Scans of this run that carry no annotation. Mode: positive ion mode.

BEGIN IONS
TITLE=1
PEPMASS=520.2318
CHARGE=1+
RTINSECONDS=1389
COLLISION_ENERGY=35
288.2033 4
373.2115 100
374.2003 16
391.1292 17
392.1917 2
502.2178 8
END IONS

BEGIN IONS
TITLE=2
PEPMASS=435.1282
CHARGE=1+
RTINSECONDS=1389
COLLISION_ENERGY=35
279.1320 2
297.0928 10
315.0355 12
321.2214 4
339.2945 2
351.0233 3
369.0941 3
381.0486 14
399.1055 39
417.0512 100
END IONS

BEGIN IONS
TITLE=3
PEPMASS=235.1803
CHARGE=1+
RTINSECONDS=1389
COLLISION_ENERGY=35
86.0777 100
87.0329 62
151.0773 5
166.0608 45
218.1198 2
227.1301 2
END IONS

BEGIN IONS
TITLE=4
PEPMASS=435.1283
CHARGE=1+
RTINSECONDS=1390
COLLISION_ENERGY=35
279.1657 3
297.1012 11
315.0421 12
321.1783 4
338.9259 3
351.0044 3
369.0773 3
381.0736 16
399.0764 42
417.0730 100
418.1367 3
END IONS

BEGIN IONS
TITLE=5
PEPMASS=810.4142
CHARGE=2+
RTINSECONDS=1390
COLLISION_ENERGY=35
308.2162 2
456.2421 2
665.7546 6
666.5582 8
680.1136 50
681.0811 9
722.6299 11
723.6584 3
727.7626 3
728.5690 2
736.5578 100
737.5276 18
788.0414 14
788.8318 4
793.1717 5
793.9061 3
801.7961 12
802.4960 2
994.4324 5
1065.4440 7
1066.4727 5
1164.5027 18
1165.4802 11
1166.5283 4
1221.4751 8
1222.4888 5
1223.5835 2
END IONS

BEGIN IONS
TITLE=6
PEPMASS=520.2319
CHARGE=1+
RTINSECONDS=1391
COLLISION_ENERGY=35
270.2184 2
288.2217 5
373.1998 100
374.2383 13
391.0529 17
502.1906 9
END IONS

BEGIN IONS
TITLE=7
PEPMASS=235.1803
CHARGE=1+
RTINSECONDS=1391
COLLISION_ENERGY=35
86.0553 100
87.0613 48
151.1109 4
166.1767 35
226.9847 2
END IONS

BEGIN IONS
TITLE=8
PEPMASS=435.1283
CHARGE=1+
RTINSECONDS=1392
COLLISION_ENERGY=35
279.1572 4
297.1484 11
315.1136 10
321.2130 4
339.0620 3
351.0469 3
369.1448 2
381.1046 14
399.0296 38
417.0604 100
END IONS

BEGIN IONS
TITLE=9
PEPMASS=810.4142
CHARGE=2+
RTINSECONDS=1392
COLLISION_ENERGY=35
308.2741 2
456.1150 2
665.8199 8
666.6349 9
679.7927 23
680.5129 32
681.5112 3
722.2973 6
722.9224 6
727.6472 3
736.5972 100
737.5807 16
788.0997 14
788.9361 4
793.6068 8
801.8885 13
994.4155 4
995.5071 2
1065.4332 8
1066.4895 5
1164.4524 18
1165.5304 12
1166.4949 4
1221.4818 7
1222.5563 5
1223.5416 2
END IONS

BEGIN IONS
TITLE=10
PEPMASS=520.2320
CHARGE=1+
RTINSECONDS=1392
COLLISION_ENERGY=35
270.2991 2
288.2150 5
373.1608 100
374.2962 15
391.1017 19
392.1514 2
502.1678 9
END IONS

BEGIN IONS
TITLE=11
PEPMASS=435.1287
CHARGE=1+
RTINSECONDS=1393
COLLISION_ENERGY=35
267.1796 2
279.0922 3
297.0998 10
315.1309 11
321.1794 4
339.1151 3
351.1040 2
369.0026 3
380.9969 16
399.0682 40
417.0426 100
418.0428 2
END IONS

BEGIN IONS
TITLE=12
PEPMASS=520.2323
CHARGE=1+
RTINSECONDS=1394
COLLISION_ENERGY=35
270.1288 3
288.1674 5
373.1874 100
374.1523 15
391.1064 21
392.1467 3
502.1976 10
503.2303 3
END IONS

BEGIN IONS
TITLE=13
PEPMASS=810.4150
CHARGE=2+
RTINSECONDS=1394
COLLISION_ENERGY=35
308.1617 3
456.3370 2
538.1619 3
665.8553 7
666.4832 8
680.0638 57
680.9797 5
722.6161 15
728.0369 3
736.5544 100
737.4804 7
787.8402 7
788.5938 8
793.2198 5
793.9028 3
801.7347 30
802.6170 9
994.4202 6
1065.4822 8
1066.4397 4
1164.4470 23
1165.4989 12
1166.4709 3
1221.4865 10
1222.5254 6
END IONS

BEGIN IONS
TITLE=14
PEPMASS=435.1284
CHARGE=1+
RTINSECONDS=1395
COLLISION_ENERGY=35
267.0979 2
279.2324 3
297.1119 10
315.0502 13
321.2524 4
338.9966 4
369.0838 3
381.0970 15
399.0258 40
417.0131 100
418.0142 3
END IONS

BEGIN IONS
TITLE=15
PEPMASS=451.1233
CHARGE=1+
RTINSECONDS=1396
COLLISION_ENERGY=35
281.0733 6
299.1241 5
305.0950 100
347.0160 9
371.1374 3
414.9945 21
432.9730 33
END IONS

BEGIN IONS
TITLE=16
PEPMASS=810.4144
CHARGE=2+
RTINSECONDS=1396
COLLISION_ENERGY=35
308.1628 3
439.0757 2
456.2784 2
666.0439 14
671.4200 2
679.7864 32
680.3906 22
681.0020 5
722.5340 15
727.9945 4
736.0237 5
736.6722 100
787.7852 9
788.5945 11
793.2242 4
793.9291 3
801.3947 5
802.0193 36
994.3361 5
1065.3680 8
1066.4022 4
1164.4144 22
1165.4854 11
1166.5515 3
1221.4880 10
1222.4771 6
END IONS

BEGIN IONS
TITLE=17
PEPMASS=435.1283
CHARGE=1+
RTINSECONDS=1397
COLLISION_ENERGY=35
279.1634 4
297.1448 12
315.0197 15
321.2293 4
339.0323 3
350.9570 3
368.8532 4
381.0454 17
398.4311 4
399.0915 38
416.4763 13
417.1312 100
418.1375 3
END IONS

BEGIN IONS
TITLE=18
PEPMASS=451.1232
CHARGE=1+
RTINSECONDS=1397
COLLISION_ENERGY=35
281.0532 6
299.0930 6
305.0978 100
347.0440 8
371.0885 3
414.9940 21
431.1031 2
432.3775 4
433.0173 30
END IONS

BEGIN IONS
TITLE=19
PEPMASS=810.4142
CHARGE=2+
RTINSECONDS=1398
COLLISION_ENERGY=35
308.2262 5
439.2062 3
456.2268 4
533.4518 2
538.1889 4
555.2021 4
666.0403 27
666.9460 3
680.0501 94
681.0501 9
682.4207 3
690.9445 2
722.5622 22
723.4222 4
728.1058 7
736.2796 100
736.9711 83
787.8347 16
788.5737 16
793.0988 9
794.1384 3
801.3969 8
802.0142 63
802.9571 4
994.4216 8
995.5099 4
1065.4561 20
1066.4633 8
1067.4175 2
1136.4746 3
1164.5037 37
1165.5010 19
1166.6062 5
1221.5540 16
1222.5354 10
1359.5476 3
END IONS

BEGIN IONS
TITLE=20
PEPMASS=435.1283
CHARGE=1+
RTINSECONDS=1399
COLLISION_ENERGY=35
267.0963 2
279.1778 4
297.1299 11
315.0334 12
321.2094 3
338.9597 3
351.0145 3
369.0144 3
381.1180 12
399.1099 32
417.0562 100
418.0402 2
END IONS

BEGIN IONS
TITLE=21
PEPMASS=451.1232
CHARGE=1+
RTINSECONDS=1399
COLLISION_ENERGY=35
281.0689 6
299.0712 5
305.0891 100
347.0574 9
371.1003 3
415.0270 22
431.1677 2
432.9277 35
END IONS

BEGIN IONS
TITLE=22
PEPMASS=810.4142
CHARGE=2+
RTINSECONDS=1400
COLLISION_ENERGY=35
308.1837 3
665.8766 9
666.5215 6
679.8585 35
680.5320 24
722.3650 9
723.0572 7
727.7561 3
736.6568 100
787.9581 10
788.6605 5
793.5846 5
801.9418 38
994.3943 3
1065.4114 8
1066.4481 4
1164.4972 20
1165.5016 12
1221.5032 8
1222.5669 5
END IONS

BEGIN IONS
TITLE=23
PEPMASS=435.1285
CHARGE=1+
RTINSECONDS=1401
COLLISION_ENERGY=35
267.1703 2
279.1526 3
297.1027 10
315.0376 12
321.1869 4
338.9549 3
351.0200 3
369.1195 2
381.0558 15
399.0398 38
417.0522 100
418.1352 3
END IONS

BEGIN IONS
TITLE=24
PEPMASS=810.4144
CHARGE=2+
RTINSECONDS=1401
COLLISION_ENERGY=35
308.1875 4
407.2693 3
439.2460 3
456.2502 3
538.2188 3
555.2195 3
666.0717 22
666.9359 7
671.5477 4
680.0458 91
681.0992 17
722.4988 17
723.2975 10
727.6605 6
728.6389 3
736.3462 100
737.0679 85
738.0262 9
780.4268 3
788.1984 28
792.7110 3
793.5161 9
801.3918 7
802.0385 18
994.4085 7
995.4634 3
1065.5304 13
1066.4382 8
1067.5511 3
1164.4685 30
1165.4932 17
1166.4917 7
1221.4954 13
1222.6057 9
1223.6697 2
1358.5442 2
END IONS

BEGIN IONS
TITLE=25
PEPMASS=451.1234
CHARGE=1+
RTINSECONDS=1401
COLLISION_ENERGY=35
281.1436 6
287.0974 2
299.0647 5
305.0274 100
347.0604 10
371.1269 3
415.2218 17
431.1652 5
432.2643 5
432.9980 31
END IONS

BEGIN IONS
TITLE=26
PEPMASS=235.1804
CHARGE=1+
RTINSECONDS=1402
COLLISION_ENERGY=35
86.0880 100
151.0835 5
166.1021 40
END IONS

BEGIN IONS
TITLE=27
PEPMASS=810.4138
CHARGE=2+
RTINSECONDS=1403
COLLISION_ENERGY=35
308.1449 3
456.2175 2
665.8896 8
666.5599 9
680.0732 53
681.0058 12
722.5280 12
723.4869 4
727.5858 3
728.3983 4
736.5490 100
737.5015 19
780.2403 2
787.8698 10
788.6211 9
793.1214 4
794.0644 2
801.7123 13
802.4664 2
994.4339 4
995.6111 2
1065.4512 8
1066.4565 4
1164.4602 20
1165.5078 11
1166.5939 5
1221.5195 8
1222.4799 6
1223.5327 3
END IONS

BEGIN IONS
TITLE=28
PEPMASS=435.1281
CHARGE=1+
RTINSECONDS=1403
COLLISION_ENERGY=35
267.0083 2
279.1401 4
297.0984 10
315.0055 14
321.1351 4
339.1572 3
351.1601 2
369.0321 3
381.0348 17
398.4921 5
399.1532 40
416.4889 18
417.1097 100
418.2079 3
END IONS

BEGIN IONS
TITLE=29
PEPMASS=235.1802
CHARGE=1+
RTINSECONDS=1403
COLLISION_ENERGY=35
86.0632 100
87.0715 6
166.1448 4
END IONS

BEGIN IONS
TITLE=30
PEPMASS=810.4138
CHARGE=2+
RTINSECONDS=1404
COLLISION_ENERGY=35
308.2219 4
456.2490 3
555.4709 2
666.1522 19
667.0156 4
680.1478 63
680.9893 18
722.7025 16
723.4593 4
727.8492 3
728.5521 3
736.3329 32
737.0210 100
788.2760 19
789.0308 6
793.2685 5
794.1536 5
801.7851 35
802.4843 37
994.4382 5
995.4448 4
1065.3779 7
1066.4530 7
1067.4812 2
1164.4485 16
1165.4861 21
1166.5830 9
1221.5292 7
1222.5840 11
1223.5608 3
END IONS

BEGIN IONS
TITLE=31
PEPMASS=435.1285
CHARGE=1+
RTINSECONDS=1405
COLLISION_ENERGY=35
267.2177 2
279.1228 3
297.1052 10
315.0091 12
321.2420 3
339.1768 3
351.0181 3
369.1046 2
381.0334 13
398.4638 5
399.1311 34
415.3476 2
417.0038 100
END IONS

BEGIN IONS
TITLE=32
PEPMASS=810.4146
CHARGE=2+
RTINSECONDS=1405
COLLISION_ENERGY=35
308.2106 3
439.2858 2
456.2397 3
666.1452 15
667.0042 4
679.7928 22
680.5361 40
681.4572 3
722.7452 12
723.5988 4
727.9913 4
736.6924 100
737.5462 20
787.8956 6
788.5669 14
793.3008 5
794.0361 4
801.5036 7
802.2011 50
802.9691 5
994.3806 4
995.3984 4
1065.4470 7
1066.4795 7
1164.4982 17
1165.4517 16
1166.4917 7
1221.5161 6
1222.5059 6
1223.4761 3
END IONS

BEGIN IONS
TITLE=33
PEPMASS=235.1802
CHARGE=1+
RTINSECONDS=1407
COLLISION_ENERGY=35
86.0659 100
87.0750 6
166.0610 4
END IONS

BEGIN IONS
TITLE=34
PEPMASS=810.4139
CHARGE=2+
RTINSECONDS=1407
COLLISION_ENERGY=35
308.1800 5
439.3005 3
456.2168 4
538.4003 3
555.3436 3
626.2740 3
665.5623 3
666.2087 18
666.9210 5
671.1754 3
680.0942 89
681.1104 21
722.6691 23
723.6546 7
727.6093 6
728.3530 5
736.3848 100
737.0726 99
738.1070 10
788.1133 31
789.0303 11
793.2271 7
794.0482 5
801.7610 51
802.5862 12
994.3853 8
995.3610 5
1065.4536 14
1066.5530 8
1164.4695 31
1165.4937 19
1166.4795 7
1167.4069 3
1221.4829 14
1222.6052 9
1223.6204 3
END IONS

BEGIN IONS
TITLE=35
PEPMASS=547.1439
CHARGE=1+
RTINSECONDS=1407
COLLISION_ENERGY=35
163.0713 3
180.9496 3
205.0988 7
231.1205 9
249.1456 9
267.0301 20
285.1569 72
383.1357 3
401.0947 92
405.0528 3
415.1343 3
425.2639 13
443.2206 23
467.1931 11
472.1645 4
484.1547 2
489.2631 2
498.3180 14
510.3539 6
511.0021 19
525.1661 4
529.0714 100
533.5027 8
534.8041 10
535.8209 2
537.9520 2
END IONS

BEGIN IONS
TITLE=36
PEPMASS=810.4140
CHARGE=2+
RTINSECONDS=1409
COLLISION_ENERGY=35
308.1858 5
439.2179 3
456.2454 4
538.3074 4
626.2503 3
666.0866 21
666.9274 4
671.5361 3
679.7776 52
680.5229 48
681.4091 5
682.1456 4
722.6379 19
723.6652 5
727.6707 4
728.4084 4
736.3494 98
737.0775 100
737.9704 13
788.2584 30
792.6969 3
793.6127 10
794.5237 3
801.3699 6
802.0555 47
994.4271 6
995.4290 3
1065.4860 15
1066.4227 8
1067.3514 3
1164.4305 33
1165.5320 19
1166.5620 6
1221.5079 13
1222.5420 9
1223.5427 3
END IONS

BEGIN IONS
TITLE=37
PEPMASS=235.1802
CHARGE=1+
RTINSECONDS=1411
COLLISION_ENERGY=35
86.0427 100
87.0719 6
166.0462 4
END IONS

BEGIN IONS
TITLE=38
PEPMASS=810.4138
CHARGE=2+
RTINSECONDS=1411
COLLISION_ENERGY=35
308.2955 4
456.2154 3
538.1785 3
555.2719 3
626.3958 2
665.8786 11
666.5201 11
671.7010 3
679.8768 46
680.6319 38
722.6074 15
723.5035 6
727.8148 5
736.4214 100
737.0605 88
737.9669 8
764.3441 2
788.0829 20
788.8657 6
789.4990 3
792.7640 4
793.7182 8
794.4534 3
801.8643 36
802.5676 7
994.4877 5
995.4066 4
1065.3914 11
1066.4946 7
1164.4763 28
1165.5161 20
1166.4319 7
1221.4591 11
1222.5874 9
1223.6010 3
END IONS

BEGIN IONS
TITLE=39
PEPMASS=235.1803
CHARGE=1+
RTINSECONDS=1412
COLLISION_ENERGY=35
86.0606 100
166.0287 3
END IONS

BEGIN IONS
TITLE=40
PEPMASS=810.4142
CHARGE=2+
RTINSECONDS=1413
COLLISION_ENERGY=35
308.1223 4
439.1323 3
456.2327 4
555.1967 3
666.1442 18
667.1348 4
680.0744 76
681.0146 22
722.3429 10
722.9970 12
727.4359 4
728.1580 3
728.8763 2
736.3340 77
737.0105 100
738.0458 11
780.3138 3
788.0169 22
789.1935 4
793.1559 7
793.7772 5
794.5510 4
801.8200 42
802.5583 12
994.3750 7
995.4966 3
1065.4408 11
1066.4919 7
1067.4854 3
1136.6101 2
1164.5032 31
1165.4935 19
1166.5796 6
1221.5110 14
1222.5350 9
END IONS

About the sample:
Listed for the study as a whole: Jatropha curcas, blank sample
Mass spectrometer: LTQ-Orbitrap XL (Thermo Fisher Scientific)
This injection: tissue: fruit; isolate: KDRI2022_SE15_JC0002; dev stage: stage 2; organism: Jatropha curcas
Study: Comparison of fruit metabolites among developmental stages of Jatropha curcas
